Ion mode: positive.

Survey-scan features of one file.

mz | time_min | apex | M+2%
516.050 | 5.89 | 5.5e1 | -
170.098 | 5.89 | 3.6e1 | -
434.062 | 5.89 | 9.8e1 | -
502.063 | 5.89 | 7.9e1 | -
766.105 | 5.89 | 5.4e1 | -
436.096 | 5.89 | 5.1e1 | -
891.242 | 5.89 | 4.6e1 | -
892.257 | 5.89 | 3.9e1 | -
186.128 | 5.89 | 3.5e1 | -
449.068 | 5.91 | 3.7e1 | -
536.008 | 5.92 | 5.1e1 | -
531.019 | 5.92 | 4.8e1 | -
899.200 | 5.93 | 3.8e1 | -
380.144 | 5.94 | 3.7e1 | -
369.106 | 5.96 | 7.2e1 | -
325.098 | 5.98 | 3.5e1 | -
128.951 | 6.03 | 7.1e1 | -
154.988 | 6.06 | 3.5e1 | -
575.150 | 6.09 | 4.4e1 | -
154.987 | 6.10 | 4.4e1 | -
543.177 | 6.11 | 3.5e1 | -
576.154 | 6.19 | 3.5e1 | -
102.012 | 6.22 | 5.7e1 | -
141.958 | 6.29 | 8.1e1 | -
543.184 | 6.32 | 8.6e1 | -
525.176 | 6.33 | 6.2e1 | -
111.981 | 6.38 | 4.3e1 | -
111.984 | 6.42 | 4.1e1 | -
102.011 | 6.49 | 4.9e1 | -
141.955 | 6.55 | 6.7e1 | -
143.037 | 6.58 | 3.4e1 | -
156.967 | 6.60 | 3.5e1 | -
102.015 | 6.60 | 5.3e1 | -
186.953 | 6.63 | 9.8e1 | -
186.955 | 6.70 | 8.8e1 | -
154.983 | 6.83 | 4.5e1 | -
154.988 | 6.91 | 5.1e1 | -
102.013 | 6.93 | 7.1e1 | -
111.983 | 6.99 | 4.1e1 | -
154.988 | 7.04 | 4.9e1 | -
169.976 | 7.04 | 3.6e1 | -
182.977 | 7.10 | 4.4e1 | -
163.037 | 7.17 | 4.1e1 | -
158.000 | 7.22 | 1.2e2 | -
111.982 | 7.26 | 3.3e1 | -
141.958 | 7.28 | 8.0e1 | -
111.978 | 7.29 | 4.4e1 | -
226.174 | 7.30 | 3.3e1 | -
111.982 | 7.37 | 4.1e1 | -
169.976 | 7.37 | 3.4e1 | -
154.989 | 7.39 | 4.8e1 | -
156.966 | 7.42 | 3.3e1 | -
111.984 | 7.44 | 3.7e1 | -
154.984 | 7.48 | 4.5e1 | -
128.950 | 7.49 | 9.0e1 | -
159.963 | 7.55 | 3.8e1 | -
141.956 | 7.56 | 7.5e1 | 22
169.975 | 7.63 | 3.2e1 | -
158.001 | 7.70 | 1.1e2 | -
141.958 | 7.74 | 7.6e1 | -
130.006 | 7.75 | 8.5e1 | -
111.983 | 7.75 | 4.6e1 | -
171.991 | 7.75 | 3.3e1 | -
112.016 | 7.78 | 5.4e1 | -
102.012 | 7.82 | 5.4e1 | -
182.975 | 7.86 | 4.0e1 | -
154.990 | 7.88 | 4.4e1 | -
186.954 | 7.91 | 1.1e2 | -
159.964 | 7.95 | 3.9e1 | -
317.039 | 7.96 | 3.4e1 | -
518.090 | 7.97 | 5.5e1 | -
335.047 | 7.97 | 4.3e1 | -
482.202 | 7.97 | 8.9e1 | -
335.052 | 7.97 | 4.6e1 | -
154.985 | 7.98 | 5.3e1 | -
154.990 | 7.99 | 4.8e1 | -
111.981 | 8.00 | 4.4e1 | -
182.971 | 8.00 | 3.3e1 | -
317.045 | 8.02 | 3.4e1 | -
130.965 | 8.05 | 1.2e2 | -
518.091 | 8.05 | 3.4e1 | -
130.007 | 8.19 | 7.6e1 | -
228.189 | 8.24 | 7.0e1 | -
111.985 | 8.27 | 3.5e1 | -
156.966 | 8.28 | 3.5e1 | -
186.953 | 8.29 | 9.9e1 | -
154.986 | 8.34 | 5.5e1 | -
171.991 | 8.34 | 3.6e1 | -
111.980 | 8.37 | 4.3e1 | -
169.975 | 8.46 | 3.3e1 | -
102.012 | 8.46 | 4.7e1 | -
111.980 | 8.47 | 3.4e1 | -
130.006 | 8.58 | 8.4e1 | -
154.989 | 8.68 | 4.9e1 | -
159.963 | 8.70 | 3.3e1 | -
141.958 | 8.73 | 7.8e1 | -
154.985 | 8.74 | 5.3e1 | -
169.977 | 8.85 | 3.9e1 | -
154.982 | 8.87 | 4.8e1 | -
141.960 | 8.89 | 6.5e1 | -
